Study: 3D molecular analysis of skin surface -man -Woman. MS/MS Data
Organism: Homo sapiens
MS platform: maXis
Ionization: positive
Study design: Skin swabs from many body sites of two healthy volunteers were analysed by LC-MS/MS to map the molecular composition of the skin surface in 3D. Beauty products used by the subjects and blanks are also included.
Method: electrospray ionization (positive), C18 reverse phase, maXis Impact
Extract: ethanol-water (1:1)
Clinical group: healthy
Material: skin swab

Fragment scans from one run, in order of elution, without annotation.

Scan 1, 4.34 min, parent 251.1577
strong (>30%): 251.160
medium (5-30%): 212.128 191.111 147.115 195.099 211.195 170.959 155.106 162.005 177.129

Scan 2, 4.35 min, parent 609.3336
strong (>30%): 609.338 412.079 353.086 315.157 211.169 363.182 585.093 187.104 288.121 143.068

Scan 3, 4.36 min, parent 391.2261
strong (>30%): 373.219
medium (5-30%): 373.388 203.180 355.163 243.214 149.020 346.195 144.027 196.765 139.072

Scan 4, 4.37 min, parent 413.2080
strong (>30%): 413.212
medium (5-30%): 241.129 151.108 167.062 162.065 253.166 337.255 411.167 193.045 262.124

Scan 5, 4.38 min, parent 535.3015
strong (>30%): 535.309 533.310 533.280 421.146 291.197 305.168 321.035 171.102
medium (5-30%): 333.166 207.068

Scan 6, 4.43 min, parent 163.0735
strong (>30%): 105.032 163.073 107.103 137.053 77.884
medium (5-30%): 161.062 145.126 141.978 136.081 128.060

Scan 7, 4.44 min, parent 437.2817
strong (>30%): 435.272 437.283 435.234 319.203 388.175 179.101 133.091 240.877
medium (5-30%): 317.239 328.227

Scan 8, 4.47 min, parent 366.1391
strong (>30%): 366.139 347.234 311.153 151.038 127.066 266.113 232.174 243.100 319.128 206.170

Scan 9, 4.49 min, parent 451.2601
strong (>30%): 451.264 449.252 335.178 120.021
medium (5-30%): 267.159 307.150 239.174 301.072 121.100 225.105

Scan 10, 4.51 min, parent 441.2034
strong (>30%): 261.109 314.081 263.021 275.120 259.899 241.102
medium (5-30%): 321.225 435.212 262.109 251.084

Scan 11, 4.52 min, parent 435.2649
strong (>30%): 435.271 433.254
medium (5-30%): 311.160 319.152 335.226 433.186 312.170 316.123 383.202 291.187

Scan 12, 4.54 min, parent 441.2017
strong (>30%): 441.208
medium (5-30%): 261.111 368.704 207.143 107.088 231.096 407.209 409.272 283.150 215.025

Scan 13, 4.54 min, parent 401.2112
strong (>30%): 401.213 240.102 171.105 376.217 292.163 231.093 347.271 365.234
medium (5-30%): 163.071 130.108

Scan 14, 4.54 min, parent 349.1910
strong (>30%): 219.107 201.083 285.240 182.967 315.182 153.020 157.095 233.118 115.056 167.000

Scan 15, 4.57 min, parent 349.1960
strong (>30%): 347.188 272.157 208.144 190.120 109.097 153.065 185.117 89.996 347.163 135.110

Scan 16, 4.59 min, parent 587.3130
strong (>30%): 349.200 351.218 353.229 347.187 207.105 427.231 222.072 529.310 284.955 233.161

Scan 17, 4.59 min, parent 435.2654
strong (>30%): 435.271 433.249 261.122 291.208
medium (5-30%): 149.133 245.086 321.122 258.112 359.211 416.158

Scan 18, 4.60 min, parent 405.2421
strong (>30%): 387.238
medium (5-30%): 369.230 217.144 388.242 125.097 227.128 370.227 245.138 228.134 389.241

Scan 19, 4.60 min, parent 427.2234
strong (>30%): 174.980 425.195 203.237 404.003 241.155 425.287 425.320 294.065 213.118 187.075

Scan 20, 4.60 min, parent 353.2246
strong (>30%): 353.226 351.221
medium (5-30%): 153.102 235.177 211.112 295.230 328.122 235.144 271.215 336.054

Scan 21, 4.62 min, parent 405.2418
strong (>30%): 387.238 245.138
medium (5-30%): 388.247 217.141 236.061 239.202 171.094 253.221 387.125 349.207

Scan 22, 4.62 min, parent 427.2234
strong (>30%): 427.229 425.249
medium (5-30%): 425.208 261.117 150.063 231.148 107.088 145.023 113.062 306.777

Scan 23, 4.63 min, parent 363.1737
strong (>30%): 361.203 361.159 120.043 265.146 165.057 294.680 123.042 183.100 279.222 361.244

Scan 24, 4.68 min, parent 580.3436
strong (>30%): 578.338 580.346 453.683 295.179 305.165 477.299 432.406 336.197 484.216 520.311

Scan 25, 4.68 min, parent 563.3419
strong (>30%): 221.086 282.097 543.417 293.178 340.124 289.215 361.142 447.055 516.228 533.749

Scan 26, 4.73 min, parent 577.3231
strong (>30%): 299.196 125.073 574.311 161.059 371.936 235.791 337.107 211.123 333.163 321.164

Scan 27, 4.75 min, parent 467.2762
strong (>30%): 467.273 163.073 300.102 336.182
medium (5-30%): 148.117 381.191 195.100 209.055 283.157 301.165

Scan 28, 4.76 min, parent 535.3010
strong (>30%): 533.308 317.168 121.098 206.133 111.052 291.194 352.169 167.163 104.070 191.103

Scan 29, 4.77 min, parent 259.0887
strong (>30%): 229.073 257.242 153.126 236.106 151.153 257.262 257.252 211.074 185.060 137.102

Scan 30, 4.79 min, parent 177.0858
strong (>30%): 177.087
medium (5-30%): 137.100 158.004 118.909 175.148 136.057 158.115 77.061 143.996
weak (<5%): 164.954

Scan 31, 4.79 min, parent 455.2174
strong (>30%): 123.047 269.111 310.132 223.150 380.212 437.211 303.162 127.113 229.151 401.183

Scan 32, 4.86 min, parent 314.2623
strong (>30%): 278.248 248.235
medium (5-30%): 89.964 91.092 136.071 109.070 250.019 249.223 149.062 312.327

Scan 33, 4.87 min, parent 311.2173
strong (>30%): 278.249 207.137 135.093
medium (5-30%): 248.234 175.038 107.084 237.116 193.125 209.113 212.209

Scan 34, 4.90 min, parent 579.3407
strong (>30%): 577.324 129.075 311.188 267.157 250.186 105.071 364.219 370.146 525.033 218.057

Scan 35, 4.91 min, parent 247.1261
strong (>30%): 247.130
medium (5-30%): 135.059 139.043 133.104 158.105 245.096 110.050 206.127 179.162 227.837

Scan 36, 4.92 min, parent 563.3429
strong (>30%): 561.342 431.280 319.775 331.107 362.198 197.084 245.136 419.230 174.125 499.341

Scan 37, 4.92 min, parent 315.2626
strong (>30%): 95.085 149.060 171.123 96.085 296.267 87.916 167.109 183.143 313.073 264.229

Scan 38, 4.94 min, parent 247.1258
strong (>30%): 247.129 135.051
medium (5-30%): 237.147 125.053 205.077 151.119 175.114 136.074 245.099 151.043

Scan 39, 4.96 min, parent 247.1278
strong (>30%): 247.127
medium (5-30%): 245.118 205.130 171.121 221.130 115.073 202.027 91.052 176.082 201.097

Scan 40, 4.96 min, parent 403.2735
strong (>30%): 226.217 270.239
medium (5-30%): 227.220 239.144 215.119 217.144 224.079 249.151 243.149 341.263

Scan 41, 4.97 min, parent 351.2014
strong (>30%): 349.196 319.192 117.074 241.133 145.104 214.124 321.111 264.142 335.179 308.263

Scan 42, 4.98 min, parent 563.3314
strong (>30%): 561.342 452.153 345.164 137.100 290.142 335.159 366.140 384.860 305.140 180.793

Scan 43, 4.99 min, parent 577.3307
strong (>30%): 577.337 575.339 428.136 367.207 521.195 316.159 515.205 261.126 531.286
medium (5-30%): 502.276

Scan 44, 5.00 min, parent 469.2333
strong (>30%): 469.237 467.283 187.113 250.155 347.224 203.927 245.196 432.274 149.053 353.071

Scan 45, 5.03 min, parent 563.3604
strong (>30%): 563.357 547.324 561.349 561.315 505.951 255.077 261.108 363.226 561.253
medium (5-30%): 188.078

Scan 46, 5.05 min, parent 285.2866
strong (>30%): 240.234 239.067 146.118 241.047 127.080 151.150 125.060 161.810 244.925 155.069

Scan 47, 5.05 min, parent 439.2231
strong (>30%): 439.229 437.240 357.189 179.071 151.077 348.110 355.232 425.263 122.038 236.161

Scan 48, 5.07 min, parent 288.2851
strong (>30%): 106.087 254.246 230.138 199.126 201.083 110.939 127.111 243.109 100.010 146.122

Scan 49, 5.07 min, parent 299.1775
strong (>30%): 299.181
medium (5-30%): 240.226 125.135 266.259 167.106 222.057 263.237 187.085 261.223 297.244

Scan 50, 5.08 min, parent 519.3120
strong (>30%): 517.315 190.128 350.215 361.195 467.707 406.138 426.215 227.128 277.121 305.140

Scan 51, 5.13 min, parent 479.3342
strong (>30%): 477.248 428.777 409.194 177.051 461.214 150.896 479.333 477.281 169.107 266.133

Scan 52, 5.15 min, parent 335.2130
strong (>30%): 335.216 316.279 333.209
medium (5-30%): 283.312 319.306 280.268 303.152 102.089 270.786 276.161

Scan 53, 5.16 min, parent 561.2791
strong (>30%): 559.306 251.116 191.109 328.905 507.263 530.718 373.244 378.143 293.172 371.151

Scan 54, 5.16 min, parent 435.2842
strong (>30%): 433.262 245.085 396.038 335.202 394.076 414.249 417.256 330.177 433.306 303.193

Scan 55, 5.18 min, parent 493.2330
strong (>30%): 101.868 351.032 245.115 419.324 363.210 213.156 221.130 400.228 491.214 459.249

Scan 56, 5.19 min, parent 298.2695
strong (>30%): 280.262 298.270
medium (5-30%): 281.272 250.262 91.125 143.088 177.167 283.787 109.104 262.249

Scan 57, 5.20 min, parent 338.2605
strong (>30%): 338.263
medium (5-30%): 336.237 279.092 117.067 283.167 328.974 276.333 111.115 193.159 197.121

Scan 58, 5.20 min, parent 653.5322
strong (>30%): 338.267 339.267
medium (5-30%): 316.280 499.199 337.230 474.277 337.205 337.101 277.187 281.258

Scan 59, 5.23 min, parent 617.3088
strong (>30%): 227.124 256.190 411.184 401.231 316.286 415.217 380.658 105.032 288.102 352.169

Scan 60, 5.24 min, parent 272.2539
strong (>30%): 254.246
medium (5-30%): 255.250 224.239 236.235 237.224 256.265 182.024 209.127
weak (<5%): 165.794 195.893
